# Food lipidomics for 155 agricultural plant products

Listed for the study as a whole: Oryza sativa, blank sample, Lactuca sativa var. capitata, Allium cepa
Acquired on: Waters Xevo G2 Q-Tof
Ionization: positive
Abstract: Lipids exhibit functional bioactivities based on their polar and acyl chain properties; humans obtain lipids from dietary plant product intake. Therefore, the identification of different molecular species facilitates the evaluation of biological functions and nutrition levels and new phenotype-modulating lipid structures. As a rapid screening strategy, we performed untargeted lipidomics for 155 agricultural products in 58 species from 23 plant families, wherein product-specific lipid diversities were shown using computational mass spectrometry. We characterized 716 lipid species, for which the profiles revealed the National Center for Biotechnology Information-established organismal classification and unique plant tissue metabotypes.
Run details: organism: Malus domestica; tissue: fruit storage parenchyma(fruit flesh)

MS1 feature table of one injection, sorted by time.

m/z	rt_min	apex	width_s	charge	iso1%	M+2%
279.165	4.94	3.7e2	2	-	-	-
781.546	4.94	2.2e2	2	-	-	-
467.347	4.94	4.0e2	1	-	-	-
772.566	4.94	2.4e2	2	-	-	-
584.525	4.95	2.2e2	4	-	-	-
169.133	4.95	7.4e2	3	-	-	-
188.958	4.95	6.9e2	2	-	-	-
789.622	4.95	5.9e2	12	1	33	-
756.553	4.95	3.9e2	4	-	-	-
114.091	4.96	2.8e2	2	-	-	-
430.387	4.97	3.8e2	2	-	-	-
814.595	4.97	3.5e2	2	-	-	-
468.351	4.97	2.7e2	2	-	-	-
431.372	4.97	2.1e2	3	-	-	-
419.308	4.97	4.7e2	2	-	-	-
301.217	4.97	4.6e2	4	-	-	-
819.662	4.97	4.6e2	4	-	-	-
866.601	4.97	4.2e2	2	-	-	-
761.572	4.97	4.1e2	1	-	-	-
682.537	4.97	3.9e2	1	-	-	-
125.107	4.97	3.6e2	3	-	-	-
183.150	4.97	3.4e2	3	-	-	-
840.652	4.97	3.1e2	3	-	-	-
338.342	4.97	2.8e2	3	-	-	-
780.638	4.98	5.5e2	1	1	36	-
142.124	4.98	3.1e2	2	-	-	-
165.135	4.98	2.7e2	2	-	-	-
810.595	4.98	2.4e2	1	-	-	-
151.130	4.98	2.3e2	2	-	-	-
698.608	4.98	2.6e2	2	-	-	-
467.348	4.99	5.8e2	4	-	-	-
139.124	4.99	3.2e2	7	-	-	-
442.371	4.99	2.6e2	3	-	-	-
158.153	4.99	2.5e2	3	-	-	-
690.505	4.99	2.2e2	4	-	-	-
681.542	4.99	7.7e2	3	-	-	-
149.935	4.99	7.2e2	2	-	-	-
853.662	4.99	5.1e2	2	-	-	-
697.613	4.99	5.1e2	2	-	-	-
392.289	4.99	3.6e2	2	-	-	-
